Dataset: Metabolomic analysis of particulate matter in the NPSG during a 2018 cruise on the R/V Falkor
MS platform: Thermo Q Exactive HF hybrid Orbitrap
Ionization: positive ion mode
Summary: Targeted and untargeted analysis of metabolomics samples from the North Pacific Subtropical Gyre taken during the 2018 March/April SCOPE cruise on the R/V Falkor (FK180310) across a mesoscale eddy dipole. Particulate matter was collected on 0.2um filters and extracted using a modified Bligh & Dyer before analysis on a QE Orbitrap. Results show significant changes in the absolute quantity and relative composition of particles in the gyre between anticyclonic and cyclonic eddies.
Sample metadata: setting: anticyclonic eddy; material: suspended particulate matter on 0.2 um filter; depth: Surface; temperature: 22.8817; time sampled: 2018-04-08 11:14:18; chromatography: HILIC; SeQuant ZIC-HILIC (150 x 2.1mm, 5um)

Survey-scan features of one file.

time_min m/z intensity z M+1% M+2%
12.63 187.144 3.9e4 - - -
12.63 227.092 3.9e4 - - -
12.63 96.089 3.8e4 - - -
12.63 337.205 3.7e4 - - -
12.64 207.073 5.7e4 - - -
12.64 140.067 3.8e4 - - -
12.66 165.064 9.3e4 - - -
12.71 112.084 5.9e4 - - -
12.71 179.054 3.8e4 - - -
12.71 87.056 3.7e4 - - -
12.71 89.060 3.7e4 - - -
12.71 144.052 3.7e4 - - -
12.71 107.050 3.7e4 - - -
12.71 230.175 3.6e4 - - -
12.71 284.295 3.5e4 - - -
12.72 229.144 1.1e5 - - -
12.72 171.960 5.4e4 - - -
12.72 313.144 5.4e4 - - -
12.72 218.103 4.0e4 - - -
12.74 175.112 4.1e4 - - -
12.74 277.199 3.7e4 - - -
12.74 272.186 3.6e4 - - -
12.75 140.997 5.4e4 - - -
12.75 418.244 4.6e4 - - -
12.75 310.311 4.4e4 - - -
12.75 422.239 4.0e4 - - -
12.77 222.149 4.0e4 - - -
12.80 192.062 6.8e4 - - -
12.80 143.107 4.6e4 - - -
12.80 228.160 4.2e4 - - -
12.80 140.107 4.1e4 - - -
12.80 376.197 3.9e4 - - -
12.80 225.123 3.7e4 - - -
12.80 227.212 3.6e4 - - -
12.81 185.154 4.6e4 - - -
12.81 360.238 4.4e4 - - -
12.81 397.972 3.8e4 - - -
12.81 187.144 3.8e4 - - -
12.81 88.040 3.7e4 - - -
12.81 85.029 3.6e4 - - -
12.83 95.049 8.7e4 - - -
12.83 325.202 4.3e4 - - -
12.83 137.133 4.1e4 - - -
12.83 183.113 3.8e4 - - -
12.84 140.021 1.3e5 - - -
12.84 182.024 9.7e4 - - -
12.84 390.212 4.2e4 - - -
12.84 327.180 4.0e4 - - -
12.86 167.013 5.1e4 - - -
12.86 136.022 5.0e4 - - -
12.86 179.054 3.7e4 - - -
12.87 179.143 5.3e4 - - -
12.87 338.218 5.1e4 - - -
12.87 130.933 4.1e4 - - -
12.87 357.191 3.6e4 - - -
12.89 215.128 1.5e5 - - -
12.89 142.048 4.2e4 - - -
12.89 297.049 4.2e4 - - -
12.89 249.185 4.1e4 - - -
12.90 102.022 2.9e5 - - -
12.90 101.026 2.4e5 - - -
12.90 335.189 5.2e4 - - -
12.90 304.212 3.6e4 - - -
12.92 378.249 3.8e4 - - -
12.92 101.028 3.8e4 - - -
12.92 117.103 3.7e4 - - -
12.92 203.092 3.6e4 - - -
12.93 171.102 2.6e5 - - -
12.93 188.128 1.4e5 - - -
12.93 269.035 1.2e5 - - -
12.93 274.165 9.9e4 - - -
12.93 203.150 7.4e4 - - -
12.93 142.123 4.3e4 - - -
12.93 244.118 4.1e4 - - -
12.93 98.097 3.8e4 - - -
12.93 218.103 3.6e4 - - -
12.93 167.143 3.6e4 - - -
12.95 165.064 9.2e4 - - -
12.95 163.076 5.9e4 - - -
12.95 390.249 4.5e4 - - -
12.96 90.092 5.8e4 - - -
12.96 198.149 4.1e4 - - -
12.98 153.033 6.1e4 - - -
12.99 172.133 5.2e4 - - -
12.99 108.081 4.8e4 - - -
12.99 165.114 4.4e4 - - -
13.01 369.051 7.7e4 - - -
13.01 350.965 5.4e4 - - -
13.01 244.975 5.3e4 - - -
13.01 160.097 4.2e4 - - -
13.02 224.979 2.7e5 - - -
13.02 81.071 9.2e4 - - -
13.02 245.139 6.2e4 - - -
13.02 473.959 5.8e4 - - -
13.02 297.170 5.4e4 - - -
13.02 149.060 4.9e4 - - -
13.02 259.118 4.7e4 - - -
13.02 318.155 4.6e4 - - -
13.02 184.105 4.6e4 - - -
13.04 107.086 1.4e5 - - -
13.04 255.123 9.6e4 - - -
13.04 255.159 8.7e4 - - -
13.04 304.978 6.4e4 - - -
13.04 273.133 6.3e4 - - -
13.04 226.180 6.1e4 - - -
13.04 364.962 5.2e4 - - -
13.04 285.133 4.3e4 - - -
13.05 276.196 2.3e5 - - -
13.05 154.086 9.3e4 - - -
13.05 130.159 7.8e4 - - -
13.05 247.025 7.7e4 - - -
13.05 101.071 4.8e4 - - -
13.05 207.102 4.6e4 - - -
13.07 170.089 8.1e4 - - -
13.07 182.045 6.6e4 - - -
13.07 136.022 4.8e4 - - -
13.07 310.310 4.3e4 - - -
13.07 244.191 4.1e4 - - -
13.08 184.074 5.7e4 - - -
13.08 237.112 4.1e4 - - -
13.10 223.097 6.4e4 - - -
13.10 177.055 6.0e4 - - -
13.10 332.170 5.8e4 - - -
13.10 216.086 5.6e4 - - -
13.10 224.128 5.2e4 - - -
13.10 313.165 4.8e4 - - -
13.10 253.180 4.0e4 - - -
13.11 196.097 5.9e4 - - -
13.11 353.056 5.8e4 - - -
13.13 817.851 6.5e4 - - -
13.14 249.185 4.6e4 - - -
13.16 225.112 1.4e5 - - -
13.16 104.082 7.3e4 - - -
13.17 609.863 1.5e5 - - -
13.17 436.879 9.9e4 - - -
13.17 815.855 8.6e4 - - -
13.17 178.123 6.2e4 - - -
13.17 128.071 6.0e4 - - -
13.17 191.107 5.4e4 - - -
13.17 266.007 5.1e4 - - -
13.17 167.154 4.5e4 - - -
13.19 584.913 2.0e5 - - -
13.19 535.896 1.1e5 - - -
13.19 83.536 8.6e4 - - -
13.19 579.871 6.8e4 - - -
13.19 626.889 5.9e4 - - -
13.19 716.836 5.4e4 - - -
13.19 102.128 4.5e4 - - -
13.20 111.040 2.3e5 - - -
13.20 460.983 1.9e5 - - -
13.20 364.013 1.2e5 - - -
13.20 129.091 9.9e4 - - -
13.20 235.938 6.9e4 - - -
13.20 874.446 5.2e4 - - -
13.20 227.320 4.9e4 - - -
13.22 824.988 2.7e5 - - -
13.22 368.905 1.7e5 - - -
13.22 700.861 1.7e5 - - -
13.22 135.032 1.6e5 - - -
13.22 598.894 1.5e5 - - -
13.22 394.955 1.5e5 - - -
13.22 678.887 1.3e5 - - -
13.22 814.902 1.2e5 - - -
13.22 713.888 1.1e5 - - -
13.22 482.967 9.3e4 - - -
13.22 570.834 7.7e4 - - -
13.22 278.968 7.0e4 - - -
13.22 828.882 6.8e4 - - -
13.22 99.532 6.6e4 - - -
13.22 463.926 6.1e4 - - -
13.23 179.981 2.5e5 - - -
13.23 511.896 2.3e5 - - -
13.23 650.501 2.2e5 1 51 -
13.23 765.495 2.2e5 1 75 -
13.23 232.991 1.8e5 - - -
13.23 249.020 1.6e5 - - -
13.23 103.051 1.6e5 - - -
13.23 122.547 1.6e5 - - -
13.23 134.025 1.4e5 - - -
13.23 250.026 1.4e5 - - -
13.23 464.877 1.3e5 - - -
13.23 880.489 1.3e5 1 86 -
13.23 134.027 1.2e5 - - -
13.23 585.863 1.1e5 - - -
13.23 280.958 9.2e4 - - -
13.23 685.828 8.8e4 - - -
13.23 472.879 8.8e4 - - -
13.23 611.860 8.8e4 - - -
13.23 759.453 7.6e4 - - -
13.23 95.546 6.7e4 - - -
13.23 335.965 6.5e4 - - -
13.23 147.984 6.2e4 - - -
13.23 409.932 5.4e4 - - -
13.23 690.971 5.0e4 - - -
13.25 575.977 2.3e5 - - -
13.25 483.899 1.7e5 - - -
13.25 177.948 1.7e5 - - -
13.25 535.507 1.4e5 1 54 -
13.25 195.959 1.3e5 - - -
13.25 310.953 1.3e5 - - -
13.25 683.830 1.2e5 - - -
13.25 395.950 1.2e5 - - -
13.25 283.283 1.1e5 - - -
13.25 551.873 1.1e5 - - -
13.25 817.949 9.1e4 - - -
13.25 563.894 8.4e4 - - -
13.25 701.956 8.0e4 - - -
13.25 798.825 7.6e4 - - -
13.25 596.997 6.3e4 - - -
13.25 169.134 5.3e4 - - -
13.25 512.879 5.3e4 - - -
13.25 296.935 4.5e4 - - -
13.26 823.991 2.0e5 - - -
13.26 241.004 1.6e5 - - -
13.26 294.938 1.5e5 - - -
13.26 123.092 8.1e4 - - -
13.26 711.991 5.8e4 - - -
13.28 461.928 1.3e5 - - -
13.28 295.987 1.3e5 - - -
13.28 513.894 1.2e5 - - -
13.28 345.989 1.0e5 - - -
13.28 625.841 9.5e4 - - -
13.28 354.925 8.3e4 - - -
13.28 269.175 6.7e4 - - -
13.28 767.492 6.2e4 - - -
13.28 302.160 4.8e4 - - -
13.30 699.908 2.4e5 - - -
13.30 698.911 2.0e5 - - -
13.30 450.896 1.8e5 - - -
13.30 369.943 1.7e5 - - -
13.30 568.836 1.6e5 - - -
13.30 367.971 1.4e5 - - -
13.30 826.886 1.3e5 - - -
13.30 702.857 1.1e5 - - -
13.30 254.962 1.1e5 - - -
13.30 270.975 1.0e5 - - -
13.30 498.862 9.7e4 - - -
13.30 584.814 9.4e4 - - -
13.30 597.960 9.4e4 - - -
13.30 699.808 9.4e4 - - -
13.30 91.543 9.0e4 - - -
13.30 374.932 8.3e4 - - -
13.30 253.965 8.3e4 - - -
13.30 269.926 8.1e4 - - -
13.30 712.953 7.8e4 - - -
13.30 83.038 7.2e4 - - -
13.30 256.264 6.1e4 - - -
13.30 577.974 5.9e4 - - -
13.30 224.128 5.4e4 - - -
13.30 199.133 4.4e4 - - -
13.31 370.939 2.7e5 - - -
13.31 251.985 1.2e5 - - -
13.31 512.844 7.1e4 - - -
13.31 512.897 6.6e4 - - -
13.31 219.978 6.5e4 - - -
13.31 587.861 6.4e4 - - -
13.31 223.097 6.1e4 - - -
13.31 149.060 4.9e4 - - -
13.33 205.001 1.1e5 - - -
13.33 220.971 7.9e4 - - -
13.33 179.010 7.2e4 - - -
13.33 424.895 5.2e4 - - -
13.34 87.092 2.5e5 - - -
13.34 179.107 2.4e5 - - -
13.34 396.914 2.2e5 - - -
13.34 181.122 2.2e5 - - -
13.34 111.092 2.1e5 - - -
13.34 139.112 2.1e5 - - -
13.34 167.107 2.1e5 - - -
13.34 510.847 1.9e5 - - -
13.34 267.159 1.9e5 - - -
13.34 195.138 1.8e5 - - -
13.34 193.123 1.7e5 - - -
13.34 119.086 1.7e5 - - -
13.34 209.117 1.7e5 - - -
13.34 253.144 1.5e5 - - -
13.34 223.133 1.5e5 - - -
13.34 125.071 1.4e5 - - -
13.34 241.144 1.4e5 - - -
13.34 283.154 1.4e5 - - -
13.34 127.087 1.3e5 - - -
13.34 237.149 1.2e5 - - -
13.34 149.096 1.1e5 - - -
13.34 285.170 1.1e5 - - -
13.34 135.117 1.0e5 - - -
13.34 88.113 1.0e5 - - -
13.34 133.101 1.0e5 - - -
13.34 177.128 9.5e4 - - -
13.34 110.060 9.3e4 - - -
13.34 151.075 8.7e4 - - -
13.34 311.185 8.0e4 - - -
13.34 251.128 7.7e4 - - -
13.34 341.196 7.0e4 - - -
13.34 251.916 6.8e4 - - -
13.34 112.084 6.7e4 - - -
13.34 172.097 6.6e4 - - -
13.34 177.091 6.5e4 - - -
13.34 156.102 6.2e4 - - -
13.34 299.149 6.1e4 - - -
13.34 179.143 6.0e4 - - -
13.34 225.149 5.8e4 - - -
13.34 113.071 5.8e4 - - -
13.34 128.071 5.8e4 - - -
13.36 161.971 2.9e5 - - -
13.36 252.977 2.9e5 - - -
13.36 470.883 2.7e5 - - -
13.36 421.902 2.1e5 - - -
13.36 199.097 1.6e5 - - -
13.36 220.024 1.4e5 - - -
13.36 167.071 9.4e4 - - -
13.36 310.310 6.3e4 - - -
13.36 239.164 5.7e4 - - -
13.36 115.557 5.6e4 - - -
13.36 136.076 4.8e4 - - -
13.37 94.547 2.9e5 - - -
13.37 271.154 9.5e4 - - -
13.37 197.992 9.2e4 - - -
13.37 266.223 6.3e4 - - -
13.37 284.295 5.6e4 - - -
13.37 165.064 4.9e4 - - -
13.37 369.051 4.8e4 - - -
13.39 279.961 7.2e4 - - -
13.39 152.107 6.0e4 - - -
13.40 339.345 2.3e5 - - -
13.40 262.034 9.3e4 - - -
13.40 161.096 7.1e4 - - -
13.40 168.102 6.9e4 - - -
13.40 178.997 6.6e4 - - -
13.40 245.139 6.3e4 - - -
13.40 130.159 4.5e4 - - -
13.42 235.951 8.7e4 - - -
13.42 137.060 6.5e4 - - -
13.45 246.028 1.4e5 - - -
13.45 379.938 8.7e4 - - -
13.45 423.899 7.3e4 - - -
13.46 143.004 6.1e4 - - -
13.46 364.197 4.9e4 - - -
13.46 325.201 4.6e4 - - -
13.46 251.164 4.5e4 - - -
13.46 249.185 4.1e4 - - -
13.48 95.050 8.7e4 - - -
13.49 264.014 6.8e4 - - -
13.49 253.180 4.8e4 - - -
13.52 130.967 5.3e4 - - -
13.52 214.144 4.3e4 - - -
13.54 385.935 1.2e5 - - -
13.54 364.962 5.3e4 - - -
13.54 184.105 4.6e4 - - -
13.54 127.112 4.1e4 - - -
13.55 95.049 9.5e4 - - -
13.55 165.064 6.4e4 - - -
13.55 336.326 5.7e4 - - -
13.55 297.170 5.5e4 - - -
13.55 278.969 4.8e4 - - -
13.55 221.117 4.8e4 - - -
13.57 386.931 1.1e5 - - -
13.57 209.154 4.1e4 - - -
13.58 585.875 5.4e4 - - -
13.58 295.191 4.8e4 - - -
13.58 85.077 4.6e4 - - -
13.60 225.208 5.0e4 - - -
13.60 244.191 4.4e4 - - -
13.61 225.149 5.5e4 - - -
13.61 136.022 5.1e4 - - -
13.61 242.139 4.9e4 - - -
13.61 149.133 4.4e4 - - -
13.63 149.023 2.3e5 - - -
13.63 181.086 1.4e5 - - -
13.63 281.920 8.9e4 - - -
13.63 229.107 6.0e4 - - -
13.63 365.958 5.6e4 - - -
13.63 185.154 4.7e4 - - -
13.63 224.128 4.6e4 - - -
13.63 292.139 4.5e4 - - -
13.63 140.082 4.1e4 - - -
13.64 243.123 1.4e5 - - -
13.64 69.045 1.1e5 - - -
13.64 199.133 6.0e4 - - -
13.64 83.050 5.2e4 - - -
13.64 227.212 4.6e4 - - -
13.64 315.180 4.3e4 - - -
13.64 166.098 4.1e4 - - -
13.64 162.972 4.0e4 - - -
13.64 397.914 3.7e4 - - -
13.66 113.108 2.0e5 - - -
13.66 322.947 1.2e5 - - -
13.66 340.945 8.3e4 - - -
13.66 241.107 7.3e4 - - -
13.66 226.180 7.0e4 - - -
13.66 183.138 5.8e4 - - -
13.66 313.165 5.5e4 - - -
13.66 279.159 4.8e4 - - -
13.66 251.164 4.6e4 - - -
13.66 178.123 3.9e4 - - -
13.67 384.934 2.9e5 - - -
13.67 213.149 1.1e5 - - -
13.67 260.150 1.1e5 - - -
13.67 266.007 5.3e4 - - -
13.67 154.123 4.7e4 - - -
13.67 287.149 4.5e4 - - -
